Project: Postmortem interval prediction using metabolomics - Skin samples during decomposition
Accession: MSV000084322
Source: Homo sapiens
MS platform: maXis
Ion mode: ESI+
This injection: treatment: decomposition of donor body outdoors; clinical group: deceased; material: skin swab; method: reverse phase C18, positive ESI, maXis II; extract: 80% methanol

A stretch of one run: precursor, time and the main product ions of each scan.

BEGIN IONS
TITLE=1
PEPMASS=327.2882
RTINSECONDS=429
85.1048 6
93.0695 5
97.1022 9
105.0305 6
111.1114 6
133.0819 6
135.0903 6
139.1128 5
147.0566 6
187.2232 6
189.1670 5
217.0694 5
266.2616 5
280.2329 5
285.2831 6
325.1379 7
325.1953 100
325.2658 25
END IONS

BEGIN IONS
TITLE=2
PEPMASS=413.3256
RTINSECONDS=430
102.0514 37
107.0895 27
110.1018 33
124.0868 33
145.0659 31
157.0933 26
263.2265 16
283.2699 22
291.1965 23
295.2260 27
386.2393 19
393.3373 17
395.2131 17
397.3228 18
411.1342 18
411.2107 22
411.2713 53
411.3621 100
END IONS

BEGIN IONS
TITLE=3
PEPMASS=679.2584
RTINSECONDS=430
337.0668 8
337.1054 46
338.1017 11
365.1320 100
366.1384 22
END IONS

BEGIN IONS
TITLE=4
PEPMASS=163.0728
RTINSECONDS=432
105.0336 49
163.0744 100
END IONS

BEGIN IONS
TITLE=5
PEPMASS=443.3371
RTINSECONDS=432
82.0731 6
106.0443 11
125.0457 7
161.0935 9
171.1168 7
187.1458 6
189.1173 7
203.1412 8
225.1608 7
233.0654 7
234.1049 7
241.1543 6
259.0317 7
425.3182 12
427.2921 7
441.3032 11
441.3365 8
443.3308 100
END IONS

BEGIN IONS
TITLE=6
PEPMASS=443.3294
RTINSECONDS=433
109.0973 55
147.1167 62
159.1081 51
171.1323 78
183.1348 62
209.1309 57
233.0726 100
233.1497 57
238.0889 54
243.1743 57
253.2501 91
261.1060 67
286.2608 71
357.3095 65
407.3039 69
427.3386 73
441.2819 57
441.3201 52
END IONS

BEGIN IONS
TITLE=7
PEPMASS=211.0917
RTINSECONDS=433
93.0642 24
105.0273 44
106.0599 24
149.0423 45
149.0596 100
195.1115 19
211.0954 19
END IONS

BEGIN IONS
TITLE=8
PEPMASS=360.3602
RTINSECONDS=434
91.0437 4
91.0823 6
163.0746 65
164.0623 7
166.1646 6
179.0277 5
195.1716 5
201.1480 5
208.1326 4
248.2540 8
265.2466 8
267.2522 4
268.2924 6
269.2308 8
340.2987 9
342.2724 7
343.1439 10
360.3571 100
END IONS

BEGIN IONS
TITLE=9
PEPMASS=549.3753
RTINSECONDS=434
115.0766 8
139.1091 6
149.0513 6
187.0249 6
233.0724 8
235.0823 7
259.1193 6
277.0459 7
308.1706 6
337.0980 62
339.1102 6
505.3690 6
546.3492 6
546.3940 10
547.3275 7
547.3738 9
547.4242 10
549.3757 100
END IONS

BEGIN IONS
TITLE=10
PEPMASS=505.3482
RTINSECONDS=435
101.0559 8
102.0485 5
163.1355 4
177.1395 3
186.0856 4
237.1878 3
295.2175 4
297.2468 4
311.1853 3
313.2838 4
333.2243 4
363.3674 3
449.2825 4
485.3332 4
502.3675 9
503.2697 4
503.3166 3
505.3454 100
END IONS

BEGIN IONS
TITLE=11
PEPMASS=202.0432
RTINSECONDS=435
201.2079 19
202.0480 100
202.0877 3
END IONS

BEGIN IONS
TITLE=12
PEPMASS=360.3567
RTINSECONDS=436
91.0511 10
105.0341 5
163.0730 47
171.1388 4
175.0934 7
187.1437 5
220.2130 5
259.1882 5
268.2646 16
268.3019 40
269.2869 8
296.9265 5
305.2477 6
315.0355 7
341.2836 4
343.2490 8
355.2066 4
360.3611 100
END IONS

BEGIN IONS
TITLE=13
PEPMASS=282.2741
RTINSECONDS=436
81.0602 16
95.0838 15
107.0796 16
109.0315 12
111.0883 14
111.1123 12
121.0981 15
139.1140 19
139.1507 14
150.1319 18
163.1541 31
167.1431 17
168.1285 19
211.1466 15
253.2374 14
265.1708 15
265.2289 29
282.2774 100
END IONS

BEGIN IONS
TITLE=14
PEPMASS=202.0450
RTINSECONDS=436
201.1327 16
201.9547 12
201.9807 15
202.0448 100
END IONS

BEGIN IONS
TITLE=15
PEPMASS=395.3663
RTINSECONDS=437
81.0666 52
95.0643 93
100.0788 53
105.0687 63
133.0187 49
145.1028 49
159.0914 100
159.1177 79
186.1263 57
201.1629 74
213.1668 50
229.1882 53
267.1318 54
275.2570 87
283.2364 56
285.2202 58
297.2528 72
393.3181 62
END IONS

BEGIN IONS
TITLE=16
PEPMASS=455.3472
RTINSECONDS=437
161.1253 13
176.1495 12
187.1400 20
201.1344 14
215.1707 19
229.1777 16
281.2271 12
395.3588 26
396.3767 13
413.3672 68
414.3719 16
419.3296 14
421.3473 33
422.3124 16
437.3131 12
439.3494 47
440.3510 15
455.3466 100
END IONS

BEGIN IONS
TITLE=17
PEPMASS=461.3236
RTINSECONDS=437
91.0502 8
145.1012 7
173.0903 7
175.1068 7
187.1294 7
194.1615 7
199.1334 7
213.1262 7
284.2061 7
341.3227 8
352.2996 7
423.2668 8
424.3329 8
441.3715 14
458.3491 9
459.3043 8
459.3768 12
461.3190 100
END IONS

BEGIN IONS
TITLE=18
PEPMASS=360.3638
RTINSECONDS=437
91.0534 10
92.0552 12
100.0508 9
105.0344 10
109.1010 12
163.0751 100
164.0731 17
165.0762 9
237.2559 9
249.2476 12
268.2918 13
269.2713 10
269.3023 25
277.2090 5
343.1571 16
END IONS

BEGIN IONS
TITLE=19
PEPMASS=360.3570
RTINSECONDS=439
83.0472 7
98.0674 8
131.0488 6
149.0611 7
149.1304 7
151.0971 7
163.0377 5
163.0733 100
164.0745 9
165.0773 7
167.0813 6
179.0945 7
184.0716 6
266.2491 9
268.3009 28
317.1860 5
340.2431 6
360.3621 93
END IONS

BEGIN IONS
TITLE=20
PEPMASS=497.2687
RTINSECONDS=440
99.0829 11
99.1117 12
261.1088 58
275.1099 11
295.2330 10
296.2348 11
309.1190 16
327.1413 10
365.1380 18
385.1334 18
393.1864 13
394.1970 11
401.3460 11
441.1951 20
442.1562 11
461.2555 13
494.3408 14
495.2506 100
END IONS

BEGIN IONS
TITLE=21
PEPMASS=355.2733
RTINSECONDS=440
98.0749 25
184.0763 16
200.1001 14
217.1362 25
222.0276 33
223.9803 30
247.2456 22
250.0549 28
265.2502 100
296.2645 56
304.9856 20
313.2491 22
313.3007 18
331.2749 36
331.3052 28
336.2743 14
349.3085 15
353.2762 17
END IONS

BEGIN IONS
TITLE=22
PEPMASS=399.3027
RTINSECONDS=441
99.0697 16
135.9377 16
152.0716 12
247.1797 14
267.1108 17
279.2681 12
286.2163 15
287.2591 15
295.2157 13
329.2564 12
337.0779 12
338.2570 14
363.3235 12
383.3239 11
397.2611 14
397.3014 20
397.3324 18
399.3039 100
END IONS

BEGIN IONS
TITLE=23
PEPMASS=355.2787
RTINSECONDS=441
119.0755 13
163.1036 7
169.0989 10
173.1336 8
177.1214 10
186.2095 18
207.0760 8
243.1192 8
253.1487 8
295.1511 11
300.7395 7
319.2957 9
321.2189 7
331.3002 29
336.2188 7
349.3399 8
353.1003 8
355.2797 100
END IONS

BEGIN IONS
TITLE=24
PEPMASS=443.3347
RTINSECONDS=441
125.0548 74
159.0997 63
163.1161 73
172.1168 69
179.0435 71
191.1819 62
233.0446 79
233.0818 92
259.0280 100
291.2617 61
341.2415 74
389.1726 67
424.3443 78
425.3421 99
427.2960 68
441.2906 94
441.3218 97
441.3839 78
END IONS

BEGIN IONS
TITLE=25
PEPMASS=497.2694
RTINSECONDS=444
173.1064 6
241.1904 10
261.1177 8
261.2025 6
262.1139 10
269.1802 7
278.2067 8
295.2293 7
300.2848 7
325.1719 6
365.1491 7
381.2103 6
441.1848 10
442.2174 15
451.2779 6
495.2556 15
495.3611 7
497.2721 100
END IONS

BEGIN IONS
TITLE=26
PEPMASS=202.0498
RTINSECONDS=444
161.0941 16
182.0348 12
202.0489 100
END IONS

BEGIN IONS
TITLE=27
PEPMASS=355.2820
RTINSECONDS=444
109.0993 18
139.1457 16
163.0795 12
171.0883 13
188.9737 15
197.1786 14
215.1428 11
244.0836 10
313.2860 8
314.2620 11
317.2978 19
327.2286 13
331.2839 17
337.2629 12
339.3088 11
353.2695 9
353.3014 9
355.2778 100
END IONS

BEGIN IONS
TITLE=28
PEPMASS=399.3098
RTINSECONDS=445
95.0454 12
147.1169 11
171.0978 9
183.0935 14
187.0249 14
199.1602 10
203.1796 13
215.1445 13
235.2415 11
241.1532 11
271.1232 11
272.1659 12
293.1965 8
297.1925 8
344.2108 11
382.3321 16
385.3266 10
399.3060 100
END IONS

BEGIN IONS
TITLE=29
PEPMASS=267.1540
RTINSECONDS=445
193.1310 13
209.1299 25
224.1947 10
267.1568 100
END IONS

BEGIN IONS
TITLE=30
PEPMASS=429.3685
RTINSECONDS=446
85.0982 8
123.1159 12
139.1437 12
151.1439 10
177.1060 8
203.1464 9
255.1409 9
295.2412 10
299.1649 9
315.3117 8
351.3111 8
395.3307 10
411.3551 29
412.3589 9
413.3196 10
427.2493 15
427.2967 39
429.3658 100
END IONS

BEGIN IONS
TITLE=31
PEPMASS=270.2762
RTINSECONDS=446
98.0600 3
188.1521 13
213.0940 8
267.0456 3
270.2752 100
END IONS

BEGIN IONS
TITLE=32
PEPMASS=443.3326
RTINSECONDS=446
97.0961 8
107.0827 9
119.0613 11
133.0636 8
175.1400 8
180.0683 9
205.1271 11
213.1638 9
223.1564 9
235.1438 8
259.0255 19
287.1194 8
371.0885 9
425.3458 14
426.3706 18
441.2932 32
441.3215 26
443.3300 100
END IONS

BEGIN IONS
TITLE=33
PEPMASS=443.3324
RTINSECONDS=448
95.0856 9
125.0904 12
177.1555 11
202.1714 9
202.9613 12
203.0158 21
203.1840 10
230.2003 9
259.0757 28
269.1425 12
315.1090 15
331.2049 9
352.2981 10
423.3210 21
425.3793 15
428.2915 10
441.3229 31
443.3327 100
END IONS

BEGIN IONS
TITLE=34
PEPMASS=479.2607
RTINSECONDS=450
93.0665 10
109.1033 10
133.0280 9
135.1140 11
193.1240 7
227.1783 9
236.0926 10
239.1740 10
239.2091 12
329.2857 9
367.2443 9
397.3292 7
423.1959 16
441.3715 9
459.3813 12
477.2651 8
477.3335 10
479.2653 100
END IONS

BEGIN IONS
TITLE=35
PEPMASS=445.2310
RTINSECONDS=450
95.0738 20
119.0769 22
123.1144 16
163.0751 23
181.0877 18
231.2039 28
240.2204 18
259.0345 19
269.1434 21
287.0899 21
315.0681 20
371.1576 21
389.1559 22
425.3121 17
425.3558 20
425.3778 26
443.3318 100
445.2276 91
END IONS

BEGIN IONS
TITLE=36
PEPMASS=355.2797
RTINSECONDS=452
83.0799 39
95.0141 33
112.0675 28
184.0762 40
238.1755 20
263.2344 21
285.2650 47
294.0336 31
314.3029 33
318.9439 15
325.1496 40
331.2410 27
331.3048 100
332.2755 18
337.3075 25
353.2514 24
353.2815 20
END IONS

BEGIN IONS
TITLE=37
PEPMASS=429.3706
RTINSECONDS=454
147.1167 11
149.1267 10
157.0993 11
175.1101 14
225.1611 8
271.1921 9
283.2031 8
295.2401 15
313.2263 8
317.2395 8
331.2419 9
345.2834 10
393.3329 18
394.3629 17
411.3528 31
412.3628 18
427.3083 16
429.3653 100
END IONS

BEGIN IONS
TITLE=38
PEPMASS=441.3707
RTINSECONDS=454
121.0991 18
163.1469 19
175.1417 14
191.1662 13
191.1768 15
201.1423 14
205.1941 24
231.2125 19
233.0785 17
235.1626 21
243.2134 14
269.2166 34
299.2288 15
405.3033 14
405.3439 51
423.3597 100
424.3356 30
424.3656 26
END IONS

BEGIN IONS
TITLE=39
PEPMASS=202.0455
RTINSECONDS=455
177.9366 23
202.0460 100
END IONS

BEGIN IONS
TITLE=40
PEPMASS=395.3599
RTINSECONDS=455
125.1213 38
137.1250 27
149.1257 37
159.1185 43
163.1244 33
173.1230 24
185.1352 28
191.1738 26
193.1953 25
201.1707 24
209.0975 28
227.1541 28
247.2326 33
266.2356 24
297.2577 25
350.2743 25
375.2657 31
380.2934 100
END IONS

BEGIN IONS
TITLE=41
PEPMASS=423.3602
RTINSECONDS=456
95.0880 53
100.0775 24
180.9871 100
191.1763 38
231.2113 24
233.2056 25
237.0478 36
270.2244 25
311.1277 32
313.2115 25
385.3049 32
398.1754 25
403.3183 32
405.3007 31
421.2820 29
421.3116 36
421.3444 42
423.3550 69
END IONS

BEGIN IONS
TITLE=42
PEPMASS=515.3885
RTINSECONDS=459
123.1101 4
133.0837 6
139.0683 5
151.1112 4
173.1394 4
187.1035 5
187.1524 5
191.1694 7
201.1492 6
215.0150 4
227.1273 7
238.1359 5
356.2924 6
435.3076 6
453.3400 13
513.3008 5
513.3698 5
515.3899 100
END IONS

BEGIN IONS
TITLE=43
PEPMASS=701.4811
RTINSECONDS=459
109.0626 6
184.0401 9
184.0708 24
185.0756 11
208.1550 6
270.0478 6
295.2266 5
321.1328 6
338.1086 7
365.0240 7
403.2341 7
419.2222 7
423.1159 6
447.3763 7
687.4961 7
699.3672 6
699.4449 8
701.4774 100
END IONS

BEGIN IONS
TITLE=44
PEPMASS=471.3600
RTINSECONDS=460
121.1048 4
137.1253 5
162.1153 3
175.1444 3
183.9532 4
203.1915 5
261.1002 3
261.1854 4
273.1779 5
361.2342 3
412.3531 3
425.3354 4
429.2682 3
453.2738 8
453.3250 15
454.3336 4
469.3254 5
471.3580 100
END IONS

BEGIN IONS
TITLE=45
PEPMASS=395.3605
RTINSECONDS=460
86.0931 52
123.1200 74
139.1472 53
147.1134 52
157.0964 70
159.0681 45
159.0843 58
159.1104 78
161.1321 77
163.1373 58
173.1264 100
187.1514 54
243.1601 49
247.2134 58
253.1605 66
377.3209 57
393.2500 57
393.3550 66
END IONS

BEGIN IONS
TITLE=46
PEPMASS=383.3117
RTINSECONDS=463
95.0844 10
109.0569 11
110.1053 10
125.0584 24
155.0079 8
240.2401 7
263.2292 6
270.1496 6
270.1789 9
311.2414 6
338.3022 7
361.1700 9
363.3246 8
367.3471 7
381.0908 7
381.2055 7
381.2683 7
383.3119 100
END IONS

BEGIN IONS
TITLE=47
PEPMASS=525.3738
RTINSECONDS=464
91.0510 3
95.0513 3
121.0630 4
144.0650 5
183.0989 3
201.1002 3
207.1048 3
211.0872 5
223.1369 3
259.0208 3
337.1041 4
385.2366 3
454.2589 3
485.2980 3
489.3570 3
505.3758 4
523.3566 25
525.3708 100
END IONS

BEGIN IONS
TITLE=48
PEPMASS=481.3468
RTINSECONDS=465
95.0718 3
99.0443 4
111.0796 3
127.1071 4
147.0806 4
149.0521 8
161.0126 4
207.0948 4
237.1215 5
245.1543 4
263.1786 3
296.0913 4
369.1822 4
423.3776 3
426.3618 5
465.3893 4
479.3362 5
481.3423 100
END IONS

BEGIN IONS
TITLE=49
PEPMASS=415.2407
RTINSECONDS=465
97.0660 7
163.0681 14
166.0333 5
189.1580 6
283.1509 6
309.1979 6
309.2762 34
310.2645 6
323.2808 5
339.1745 6
341.2424 5
381.2985 8
395.3390 9
395.3663 7
397.3128 8
397.3501 5
413.3098 10
415.2395 100
END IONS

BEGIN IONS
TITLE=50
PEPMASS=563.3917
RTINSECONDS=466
101.0521 14
155.0789 17
183.1958 15
207.1323 100
227.1151 13
231.2006 15
249.1429 23
251.1190 24
264.1729 14
267.1454 37
279.1716 14
283.2567 25
298.1233 22
309.3378 15
320.1552 15
326.2007 20
328.2309 13
349.2361 14
END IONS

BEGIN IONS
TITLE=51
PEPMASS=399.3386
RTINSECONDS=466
95.0759 39
175.1425 53
181.1210 41
199.1393 33
227.0772 29
245.1807 34
339.1662 37
342.3099 44
379.3147 31
380.3677 24
381.3178 45
382.2959 30
383.3175 62
397.2281 50
397.2930 79
397.3221 100
397.4142 80
397.4566 25
END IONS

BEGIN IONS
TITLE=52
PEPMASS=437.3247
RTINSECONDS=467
139.0651 11
156.0949 11
171.1076 15
183.0995 13
189.1592 11
191.1825 13
193.1608 12
201.1628 13
232.1286 13
269.1880 11
293.2095 11
311.2387 14
311.2662 26
312.2667 26
324.2947 12
341.2509 18
419.3304 28
437.3274 100
END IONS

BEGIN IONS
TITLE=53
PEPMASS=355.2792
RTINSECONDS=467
151.1096 11
155.0991 9
163.0823 9
177.0973 10
219.2180 8
291.7549 7
297.2738 9
313.2969 7
317.2432 10
331.2890 8
335.2346 13
335.2784 13
338.2932 7
349.3198 12
352.8914 9
353.1874 8
353.3176 11
355.2748 100
END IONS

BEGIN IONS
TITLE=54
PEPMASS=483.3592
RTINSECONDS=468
165.1680 12
223.0834 7
225.1107 8
274.1219 9
309.1678 12
326.2423 10
412.3240 8
423.3279 10
425.3203 12
435.3201 10
445.2094 7
445.3539 11
465.3580 16
480.3967 9
481.2669 11
481.2993 16
481.3494 29
483.3635 100
END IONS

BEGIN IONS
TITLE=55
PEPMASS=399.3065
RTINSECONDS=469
79.0439 55
111.0967 67
163.0747 59
163.1399 59
197.1137 64
255.2176 55
267.2538 48
271.0821 68
275.2763 57
283.2530 56
303.3200 48
305.2317 51
341.2863 63
369.3125 70
383.3441 59
397.2988 100
397.3766 49
397.4541 71
END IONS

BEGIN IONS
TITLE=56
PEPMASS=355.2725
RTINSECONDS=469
99.0823 60
135.1144 62
153.1590 99
164.1224 50
172.0974 66
186.1465 98
245.1304 55
251.2552 55
302.3098 78
310.3048 89
313.2838 50
318.3150 65
331.3061 81
332.2264 57
332.3174 100
336.3400 69
353.2606 100
353.3109 52
END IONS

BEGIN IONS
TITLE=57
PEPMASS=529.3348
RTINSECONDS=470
171.0270 11
195.0569 24
197.0786 18
227.1198 10
245.1387 19
251.0544 57
251.1174 12
269.0654 85
325.1224 100
326.1205 22
353.2004 14
354.1847 19
381.1937 58
382.1989 23
399.2143 13
431.2461 10
455.2648 28
493.3434 11
END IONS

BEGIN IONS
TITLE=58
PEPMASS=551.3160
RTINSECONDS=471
115.9666 2
191.1070 4
279.0411 3
345.0319 2
384.1787 3
449.2445 4
451.2597 4
452.2608 4
477.2198 3
477.2648 3
495.2432 6
517.3857 3
535.2979 3
549.2674 3
549.3419 10
549.3821 25
549.4657 3
551.3177 100
END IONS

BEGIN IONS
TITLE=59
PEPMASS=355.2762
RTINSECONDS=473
139.1089 16
147.1071 10
284.2701 5
331.2490 11
331.2939 36
332.3157 9
335.3186 9
353.3417 11
355.2800 100
END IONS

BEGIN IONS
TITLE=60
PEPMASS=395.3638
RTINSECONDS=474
95.0483 18
109.0960 13
111.1186 17
119.0873 12
131.0828 10
147.1155 10
148.1114 11
159.1140 19
161.1386 14
189.1661 18
201.1638 13
242.1992 10
249.1534 12
257.2222 11
287.2626 11
297.2560 16
393.2733 12
395.3605 100
END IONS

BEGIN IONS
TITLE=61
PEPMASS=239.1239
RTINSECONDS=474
104.9959 5
105.0258 60
163.0383 15
163.0727 100
193.1496 23
237.1719 13
END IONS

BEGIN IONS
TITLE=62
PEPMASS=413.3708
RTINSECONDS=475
81.0647 18
95.0699 14
159.0751 14
171.0644 14
173.1221 14
175.1545 20
203.1044 12
247.1404 16
281.1387 14
309.2348 14
341.3274 17
394.3124 15
395.2575 25
395.2916 25
395.3718 79
411.2740 19
411.3156 17
413.3744 100
END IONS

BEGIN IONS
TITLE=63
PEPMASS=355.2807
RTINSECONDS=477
95.0180 16
101.0495 14
109.0944 10
139.1416 9
143.0983 14
147.0694 18
167.1786 12
171.0796 14
171.1147 11
175.1096 16
181.1573 8
207.2196 9
298.1389 10
321.1539 13
331.2971 19
332.2724 10
349.3065 16
355.2771 100
END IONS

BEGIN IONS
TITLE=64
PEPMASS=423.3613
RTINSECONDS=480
109.1049 19
163.1503 29
167.1037 18
177.1525 19
191.1341 17
198.9983 18
199.1443 22
227.1672 18
229.1991 18
243.2048 20
253.1857 17
258.0332 18
293.1335 17
311.1199 22
405.3484 43
420.2954 19
421.3173 25
423.3575 100
END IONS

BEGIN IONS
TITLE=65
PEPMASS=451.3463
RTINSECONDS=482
133.0941 14
161.1258 16
175.1402 15
177.1185 17
177.1609 23
187.1421 32
189.1532 22
201.1628 28
203.1718 19
226.1743 14
229.1628 15
231.1642 15
241.1957 20
243.2051 17
247.1589 18
391.3206 16
449.3043 15
451.3499 100
END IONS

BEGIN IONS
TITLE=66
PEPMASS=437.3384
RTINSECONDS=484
169.0520 2
172.1297 2
173.1233 5
177.0892 2
215.1411 2
238.1415 2
241.1403 2
255.2160 2
261.1165 2
273.1339 2
285.2174 2
312.2424 2
363.2814 2
419.2807 2
419.3319 3
420.3073 2
435.2841 3
437.3384 100
END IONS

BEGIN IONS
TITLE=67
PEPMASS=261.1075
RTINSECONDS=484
260.0882 5
261.0318 4
261.1091 100
261.1731 2
END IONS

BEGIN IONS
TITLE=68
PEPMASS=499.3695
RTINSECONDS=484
117.0914 9
167.1035 10
189.1107 9
209.1148 12
215.1314 10
233.1729 9
241.1663 10
257.0265 9
257.1732 12
258.0114 12
261.1096 9
459.3270 100
460.3242 33
496.3687 11
497.3558 28
497.3948 24
497.4807 10
499.3632 79
END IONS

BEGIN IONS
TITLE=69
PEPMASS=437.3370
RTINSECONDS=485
123.1178 5
131.0871 6
163.1047 6
174.1563 8
179.0573 7
179.1091 6
205.1613 5
231.1472 5
249.1108 6
263.1541 6
272.2000 6
297.1905 5
354.2774 5
358.2602 6
409.2892 7
417.3254 5
419.3302 6
437.3366 100
END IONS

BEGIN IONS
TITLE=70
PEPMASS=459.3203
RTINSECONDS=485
123.0390 11
125.0881 14
128.0937 9
133.0964 10
149.1174 14
165.1271 10
175.1539 13
177.1225 10
179.1001 13
189.1582 13
233.1973 19
248.1549 9
307.2416 10
439.3398 11
439.3753 14
441.3309 11
457.3835 13
459.3149 100
END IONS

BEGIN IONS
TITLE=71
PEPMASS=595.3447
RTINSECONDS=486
93.0710 8
179.1122 6
192.1237 5
203.1044 5
266.9935 7
297.2403 6
300.2598 6
349.1960 6
377.2579 8
401.3339 5
453.3199 7
465.2000 6
539.0514 6
539.2720 11
540.2870 7
552.3335 6
593.3865 7
595.3425 100
END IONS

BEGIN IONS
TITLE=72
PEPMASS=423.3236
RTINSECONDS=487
93.0714 86
94.0745 84
121.0995 70
134.9619 75
149.1303 70
180.9285 80
180.9719 79
180.9918 100
186.1009 68
189.1553 84
193.1176 99
203.1768 76
237.0496 72
257.2254 92
311.1222 79
338.3039 84
349.1754 90
421.3374 80
END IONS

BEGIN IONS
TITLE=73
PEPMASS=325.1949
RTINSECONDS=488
111.1150 7
178.0750 11
213.0526 7
283.2185 11
323.2340 3
323.2769 6
325.1978 100
END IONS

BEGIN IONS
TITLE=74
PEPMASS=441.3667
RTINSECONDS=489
123.0955 13
171.1143 15
175.1127 13
177.1584 15
215.1811 13
235.1328 12
239.2290 13
247.1923 11
259.1961 13
263.1998 14
272.2427 16
287.2297 12
305.2549 11
396.3511 11
405.3593 13
439.3679 36
439.4102 12
441.3633 100
END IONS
